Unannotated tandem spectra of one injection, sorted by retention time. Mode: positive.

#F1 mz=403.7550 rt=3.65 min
intense (50-100%): 89.062, 133.089, 381.209 | moderate (10-50%): 105.036, 124.085, 153.059, 161.068, 163.037, 177.118, 183.089, 196.092, 205.099, 207.063, 218.107, 233.082, 240.121, 251.092, 262.137, 277.106, 321.132, 365.168, 381.709

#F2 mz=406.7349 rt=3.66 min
intense (50-100%): 406.735 | moderate (10-50%): 89.062, 105.038, 133.091, 149.064, 177.118, 215.031, 233.085, 267.064, 389.205, 391.200, 391.226, 403.728, 404.224, 405.202 | faint (0-10%): 144.082, 163.033, 251.091, 282.095, 285.077, 381.712, 387.198

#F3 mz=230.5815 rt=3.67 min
intense (50-100%): 105.038, 149.066, 197.021, 215.032 | moderate (10-50%): 95.053, 106.042, 160.998, 179.010 | faint (0-10%): 77.041, 150.069, 163.035, 180.013, 181.047, 198.025, 216.035

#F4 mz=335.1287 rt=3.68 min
intense (50-100%): 105.037, 215.032, 230.080 | moderate (10-50%): 149.066, 163.034, 179.009, 181.046, 197.021, 207.063, 267.065, 285.077 | faint (0-10%): 106.041, 145.023, 160.998, 225.074, 231.083, 249.054, 268.069, 286.080

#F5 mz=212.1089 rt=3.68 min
intense (50-100%): 105.037, 149.066 | moderate (10-50%): 106.041 | faint (0-10%): 77.041, 95.052, 150.069

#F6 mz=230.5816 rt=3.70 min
intense (50-100%): 105.038, 149.066, 197.021, 215.032 | moderate (10-50%): 106.040, 160.998, 179.009 | faint (0-10%): 77.041, 95.053, 150.069, 163.033, 198.025, 216.035

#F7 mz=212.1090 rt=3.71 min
intense (50-100%): 105.038, 149.066 | moderate (10-50%): 106.041 | faint (0-10%): 77.041, 95.052, 150.069

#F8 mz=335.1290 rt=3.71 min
intense (50-100%): 105.037, 215.032, 230.080, 285.077 | moderate (10-50%): 149.066, 163.034, 179.009, 181.046, 197.021, 207.063, 267.066 | faint (0-10%): 106.040, 145.023, 160.998, 216.036, 225.074, 231.082, 233.043, 249.055, 286.081

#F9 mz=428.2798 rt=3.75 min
intense (50-100%): 89.063, 133.092 | moderate (10-50%): 58.045, 73.031, 80.057, 87.046, 90.067, 102.071, 105.037, 124.085, 146.101, 177.119, 233.088, 251.088, 285.076, 425.245, 425.743 | faint (0-10%): 155.100, 221.145, 230.080, 273.081, 426.246

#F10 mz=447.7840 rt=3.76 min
intense (50-100%): 149.065, 233.089, 234.091, 235.095 | moderate (10-50%): 89.063, 133.092, 144.083, 177.122, 218.108, 251.092, 425.239 | faint (0-10%): 87.046, 166.098, 174.080, 196.095, 207.063, 221.148, 230.083, 240.123, 277.111, 425.746, 446.230

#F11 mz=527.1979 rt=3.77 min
intense (50-100%): 181.057 | moderate (10-50%): 182.061, 185.089 | faint (0-10%): 153.061, 199.069, 301.109, 325.105

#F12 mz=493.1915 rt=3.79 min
intense (50-100%): 285.076, 301.109 | moderate (10-50%): 151.045, 181.057, 197.021, 215.033, 267.065, 283.097, 283.164, 302.111, 303.044, 319.121 | faint (0-10%): 179.009, 185.088, 233.089, 249.056, 263.091, 281.147, 281.187, 285.033, 286.080, 320.121

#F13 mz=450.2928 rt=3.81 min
intense (50-100%): 89.063, 133.091 | moderate (10-50%): 73.031, 80.056, 87.046, 102.070, 124.086, 144.081, 146.097, 149.066, 177.121, 233.086, 257.080, 275.094, 285.075, 447.253, 447.754 | faint (0-10%): 134.093, 197.021, 215.029, 218.108, 221.149

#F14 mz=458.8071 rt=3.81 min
intense (50-100%): 89.062, 133.091, 233.088 | moderate (10-50%): 80.057, 87.046, 102.071, 124.084, 144.084, 155.104, 177.119, 234.090, 249.156, 251.171 | faint (0-10%): 166.098, 197.024, 215.033, 221.144, 247.101, 251.135, 267.064, 285.075, 457.248

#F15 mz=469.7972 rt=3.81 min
intense (50-100%): 89.063, 133.091, 177.120, 261.120 | moderate (10-50%): 131.093, 134.094, 144.085, 149.064, 218.109, 221.147, 233.087, 240.124, 251.092, 262.125, 263.137, 267.068, 277.109, 285.078, 321.133, 447.253, 447.751, 467.280

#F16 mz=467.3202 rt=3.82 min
intense (50-100%): 89.062, 133.090, 177.120 | moderate (10-50%): 102.073, 124.085, 131.089, 144.083, 151.046, 207.064, 215.031, 218.110, 221.148, 233.083, 240.122, 251.090, 261.120, 262.135, 277.109, 285.075, 447.249, 447.754, 465.263

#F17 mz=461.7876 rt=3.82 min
intense (50-100%): 133.092, 233.088 | moderate (10-50%): 89.062, 177.119, 249.155, 251.175 | faint (0-10%): 87.048, 102.071, 124.084, 144.085, 181.050, 197.019, 215.031, 221.144, 234.092, 247.096, 251.135, 267.064, 271.099, 283.036, 285.078, 289.114

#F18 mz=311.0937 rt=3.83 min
intense (50-100%): 156.083 | moderate (10-50%): 92.053, 108.048, 154.068, 156.017, 245.113, 311.094 | faint (0-10%): 141.058, 149.066, 155.075, 157.085, 173.065, 218.031, 230.091

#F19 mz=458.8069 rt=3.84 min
intense (50-100%): 233.089 | moderate (10-50%): 89.062, 102.069, 133.090, 234.091, 249.158, 285.077 | faint (0-10%): 73.032, 105.039, 124.085, 144.080, 153.095, 155.104, 177.117, 215.028, 221.142, 247.096, 251.132, 457.216, 457.249

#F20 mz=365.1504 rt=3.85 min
intense (50-100%): 215.031, 251.135, 365.152 | moderate (10-50%): 105.037, 167.077, 179.009, 197.021, 252.138, 267.062, 285.075, 293.150, 349.213, 363.193 | faint (0-10%): 85.069, 119.089, 127.081, 233.087, 243.106, 247.099, 309.181, 347.191, 350.217

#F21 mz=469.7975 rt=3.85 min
intense (50-100%): 89.063, 133.092 | moderate (10-50%): 80.056, 102.070, 124.083, 131.090, 144.082, 177.119, 233.086, 261.120, 467.280 | faint (0-10%): 73.029, 105.037, 131.073, 146.098, 166.094, 197.024, 267.064, 285.080, 301.108, 447.251, 468.295

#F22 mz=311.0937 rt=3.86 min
intense (50-100%): 156.083 | moderate (10-50%): 92.052, 108.048, 154.067, 156.017, 245.113, 311.094 | faint (0-10%): 141.058, 149.064, 155.075, 157.086, 173.066, 218.033

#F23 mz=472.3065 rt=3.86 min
intense (50-100%): 89.063, 133.090, 233.087, 261.118 | moderate (10-50%): 73.030, 80.057, 102.070, 111.078, 124.083, 144.083, 177.119, 197.020, 262.126, 263.136, 265.151, 267.066, 277.110, 283.039, 285.075, 469.265, 469.764, 470.268

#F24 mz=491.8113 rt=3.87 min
intense (50-100%): 89.063, 133.092, 177.119 | moderate (10-50%): 124.086, 144.082, 166.096, 179.009, 215.032, 233.087, 267.065, 281.148, 283.162, 285.075, 301.106, 319.118, 469.271, 489.278 | faint (0-10%): 134.097, 146.101, 155.104, 240.122, 281.184

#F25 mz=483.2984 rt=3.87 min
intense (50-100%): 89.062, 133.091 | moderate (10-50%): 87.047, 102.069, 124.085, 144.082, 155.105, 177.117, 197.019, 215.033, 267.064, 285.075, 481.267 | faint (0-10%): 80.058, 134.095, 166.095, 178.123, 179.012, 211.139, 221.145, 277.116, 365.147

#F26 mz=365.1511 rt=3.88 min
intense (50-100%): 215.029, 251.135, 365.154 | moderate (10-50%): 105.035, 135.086, 149.066, 160.996, 167.078, 179.010, 191.030, 197.021, 233.093, 233.123, 252.140, 267.062, 285.080, 293.076, 293.147, 347.201, 349.212, 363.195, 363.235

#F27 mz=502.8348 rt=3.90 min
intense (50-100%): 133.091 | moderate (10-50%): 89.062, 102.070, 144.083, 177.119, 285.076, 501.278 | faint (0-10%): 80.058, 87.046, 124.085, 131.076, 134.093, 146.098, 155.106, 166.094, 215.032, 221.146, 233.088, 267.066, 277.118, 295.060, 313.074

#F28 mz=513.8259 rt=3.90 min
intense (50-100%): 89.062, 133.091, 177.120 | moderate (10-50%): 144.082, 166.097, 221.148, 233.088, 303.133, 305.148, 491.281 | faint (0-10%): 102.072, 124.085, 131.076, 134.095, 155.103, 218.110, 222.152, 251.088, 262.137, 277.111, 284.154, 321.139

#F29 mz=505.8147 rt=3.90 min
intense (50-100%): 89.063, 133.090 | moderate (10-50%): 102.071, 124.085, 144.084, 166.099, 177.120, 215.032, 221.152, 233.092, 267.066, 285.076, 295.062, 313.073 | faint (0-10%): 87.044, 131.077, 146.099, 155.104, 175.102, 179.007, 265.176, 277.114

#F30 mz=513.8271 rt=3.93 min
intense (50-100%): 89.062, 133.091, 305.149 | moderate (10-50%): 73.032, 80.057, 87.045, 102.071, 124.086, 144.083, 146.101, 155.105, 177.120, 221.146, 233.087, 306.153 | faint (0-10%): 58.045, 111.077, 166.097, 175.104, 215.035, 285.076, 303.131

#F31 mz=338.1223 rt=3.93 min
intense (50-100%): 179.007, 197.022, 215.032, 336.199, 338.118 | moderate (10-50%): 125.099, 135.091, 149.101, 161.001, 233.081, 267.061, 285.072, 311.094, 335.195

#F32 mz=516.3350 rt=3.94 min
intense (50-100%): 89.063, 133.092, 305.148 | moderate (10-50%): 73.031, 80.056, 87.045, 102.071, 124.086, 146.098, 177.120, 233.087, 277.111, 306.153, 513.295, 513.802 | faint (0-10%): 111.078, 131.070, 144.083, 155.107, 221.148, 303.126, 514.302

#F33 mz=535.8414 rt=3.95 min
intense (50-100%): 133.092, 177.119 | moderate (10-50%): 89.063, 102.071, 124.086, 144.083, 166.097, 221.150, 277.106, 325.138, 337.124 | faint (0-10%): 87.047, 131.077, 134.095, 146.102, 178.120, 188.113, 233.086, 239.160, 283.191, 323.166, 325.179

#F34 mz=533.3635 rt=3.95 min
intense (50-100%): 89.062, 133.091, 144.083, 177.120 | moderate (10-50%): 102.071, 124.085, 155.107, 166.096, 221.145, 233.089, 277.114, 305.153, 321.184, 325.140, 337.120 | faint (0-10%): 87.048, 131.075, 251.094, 267.070, 322.180, 365.160, 479.264

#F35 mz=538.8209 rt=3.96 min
intense (50-100%): 538.821 | moderate (10-50%): 89.063, 133.092, 144.084, 177.121, 535.813 | faint (0-10%): 73.031, 80.057, 87.046, 102.071, 124.084, 146.101, 155.107, 188.113, 221.154, 230.081, 277.108, 325.138, 326.144, 337.124, 535.308, 536.304

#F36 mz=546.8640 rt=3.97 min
intense (50-100%): 337.119 | moderate (10-50%): 89.062, 133.090, 233.089, 338.123 | faint (0-10%): 124.085, 177.119, 545.308

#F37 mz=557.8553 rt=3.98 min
intense (50-100%): 89.062, 133.091, 177.120 | moderate (10-50%): 124.088, 144.083, 166.097, 188.110, 210.126, 221.148, 277.107, 349.179, 555.213 | faint (0-10%): 80.057, 87.046, 134.094, 146.098, 155.107, 199.133, 233.089, 337.121, 349.213, 556.300

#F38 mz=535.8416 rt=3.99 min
intense (50-100%): 89.063, 133.092 | moderate (10-50%): 73.031, 102.072, 124.085, 144.086, 146.100, 155.105, 177.120, 261.111, 277.117, 325.141, 337.121 | faint (0-10%): 58.045, 80.055, 87.048, 120.086, 221.152, 233.086, 265.157, 323.194, 326.143

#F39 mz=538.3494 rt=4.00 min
intense (50-100%): 89.062, 133.092, 535.308 | moderate (10-50%): 80.056, 102.072, 124.087, 144.083, 146.102, 155.101, 177.120, 221.148, 243.106, 261.113, 285.082, 295.165, 325.141, 325.175, 337.121, 535.812 | faint (0-10%): 73.032, 233.090, 536.308

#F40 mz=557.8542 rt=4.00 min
intense (50-100%): 89.063, 133.091, 177.119 | moderate (10-50%): 80.056, 102.070, 124.086, 144.083, 221.148, 277.111 | faint (0-10%): 111.078, 131.076, 134.095, 146.100, 155.106, 166.098, 188.112, 233.085, 337.121, 347.178, 349.179, 349.212, 351.190

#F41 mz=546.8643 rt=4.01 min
intense (50-100%): 337.120 | moderate (10-50%): 233.089, 338.124 | faint (0-10%): 133.091, 177.122

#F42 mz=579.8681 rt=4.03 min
intense (50-100%): 133.091 | moderate (10-50%): 89.063, 102.072, 124.084, 144.083, 155.105, 166.098, 177.121, 188.112, 221.150, 267.170, 337.120, 366.154, 367.162 | faint (0-10%): 80.058, 87.047, 146.100, 149.064, 199.104, 265.155, 338.126, 365.151

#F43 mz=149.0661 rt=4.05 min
intense (50-100%): 105.040 | moderate (10-50%): 77.040, 95.053, 106.042, 149.066

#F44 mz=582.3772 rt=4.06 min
intense (50-100%): 89.063, 133.092, 177.120 | moderate (10-50%): 80.056, 102.071, 124.085, 144.082, 146.101, 155.107, 166.101, 221.148, 267.167, 337.119, 579.339, 579.836, 580.344 | faint (0-10%): 73.031, 131.076, 134.095, 188.111, 265.156, 580.853

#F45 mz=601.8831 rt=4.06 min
intense (50-100%): 133.091, 177.121 | moderate (10-50%): 89.063, 124.086, 134.094, 144.084, 166.096, 188.112, 221.149, 365.149, 407.075 | faint (0-10%): 102.070, 178.120, 199.132, 283.189, 291.173, 331.186, 337.121, 391.204, 408.080, 409.071, 600.334

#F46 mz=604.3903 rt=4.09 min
intense (50-100%): 89.062, 133.091 | moderate (10-50%): 87.047, 102.071, 124.085, 144.082, 146.101, 155.104, 166.098, 177.120, 337.117, 365.149, 601.355, 601.857 | faint (0-10%): 80.054, 188.113, 233.086, 285.075, 291.134, 323.190, 409.072, 602.346

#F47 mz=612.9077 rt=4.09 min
intense (50-100%): 133.092 | moderate (10-50%): 89.063, 102.072, 124.086, 144.083, 155.106, 177.120, 221.149, 337.119, 365.149, 611.354 | faint (0-10%): 80.058, 87.046, 146.101, 149.068, 166.098, 175.110, 181.057, 239.161, 299.144, 405.206, 611.289

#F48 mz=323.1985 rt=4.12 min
intense (50-100%): 323.198 | moderate (10-50%): 321.146, 321.184 | faint (0-10%): 121.071, 178.991, 215.029, 221.126, 249.159, 305.191

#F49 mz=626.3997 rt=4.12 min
intense (50-100%): 623.060 | moderate (10-50%): 89.063, 133.091, 177.119, 624.060 | faint (0-10%): 102.073, 144.083, 166.100, 337.119, 541.033, 622.059, 623.370

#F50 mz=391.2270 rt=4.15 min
intense (50-100%): 389.268, 391.227 | moderate (10-50%): 373.214, 389.209 | faint (0-10%): 153.097, 189.126, 215.032, 285.087

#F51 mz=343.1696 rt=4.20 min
intense (50-100%): 105.038, 163.082 | moderate (10-50%): 145.071, 247.096 | faint (0-10%): 106.042, 117.070, 149.067, 155.115, 164.088, 215.034, 217.092, 341.246

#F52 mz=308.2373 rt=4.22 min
intense (50-100%): 290.225, 308.236 | moderate (10-50%): 262.229, 291.227 | faint (0-10%): 99.084, 122.068, 123.075, 136.082, 147.124, 179.139, 192.146

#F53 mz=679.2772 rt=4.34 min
intense (50-100%): 337.118, 365.152 | moderate (10-50%): 366.157 | faint (0-10%): 335.198, 338.120, 351.225, 363.194, 365.202

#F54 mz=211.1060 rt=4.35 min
intense (50-100%): 105.037 | moderate (10-50%): 95.052, 149.066 | faint (0-10%): 77.039, 106.041, 150.069

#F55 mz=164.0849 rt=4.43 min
intense (50-100%): 105.038 | moderate (10-50%): 77.040, 95.052 | faint (0-10%): 106.040

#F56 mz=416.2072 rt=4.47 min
intense (50-100%): 149.066 | moderate (10-50%): 105.037 | faint (0-10%): 99.048, 123.084, 145.057, 150.070, 167.078, 197.022, 215.033, 233.111, 244.089, 261.114, 296.117, 313.106, 414.335

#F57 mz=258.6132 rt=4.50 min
intense (50-100%): 105.037, 215.031 | moderate (10-50%): 106.041, 163.081, 179.008, 197.020 | faint (0-10%): 95.052, 160.998, 164.085, 198.022, 211.037, 216.035, 233.044

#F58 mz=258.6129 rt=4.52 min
intense (50-100%): 105.037, 215.031 | moderate (10-50%): 106.040, 163.082, 179.008, 197.019 | faint (0-10%): 95.052, 160.997, 164.086, 216.035, 233.040

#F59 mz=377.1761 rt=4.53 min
intense (50-100%): 258.111 | moderate (10-50%): 105.037, 179.009, 197.020, 215.031, 295.098, 313.108 | faint (0-10%): 160.995, 191.066, 209.078, 259.114

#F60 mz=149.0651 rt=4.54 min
intense (50-100%): 105.038 | moderate (10-50%): 77.041, 95.052, 149.067 | faint (0-10%): 106.039

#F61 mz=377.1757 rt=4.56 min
intense (50-100%): 215.030, 258.111 | moderate (10-50%): 105.036, 179.008, 197.019, 197.090, 295.097, 313.108 | faint (0-10%): 151.033, 160.998, 191.065, 209.078, 216.036, 233.039, 259.114, 277.087, 314.114

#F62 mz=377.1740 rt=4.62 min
intense (50-100%): 215.030, 258.110 | moderate (10-50%): 105.036, 179.008, 191.065, 197.018, 197.090, 206.094, 209.075, 295.095, 313.107 | faint (0-10%): 145.074, 160.996, 216.034, 233.044, 259.111, 277.085, 296.099, 314.107

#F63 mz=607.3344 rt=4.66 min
intense (50-100%): 387.218 | moderate (10-50%): 261.118, 351.196, 365.147, 366.151, 369.208, 388.220 | faint (0-10%): 229.084, 247.093, 262.122, 287.125, 367.151, 370.215, 607.333

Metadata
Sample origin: Homo sapiens
Acquired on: maXis
Preparation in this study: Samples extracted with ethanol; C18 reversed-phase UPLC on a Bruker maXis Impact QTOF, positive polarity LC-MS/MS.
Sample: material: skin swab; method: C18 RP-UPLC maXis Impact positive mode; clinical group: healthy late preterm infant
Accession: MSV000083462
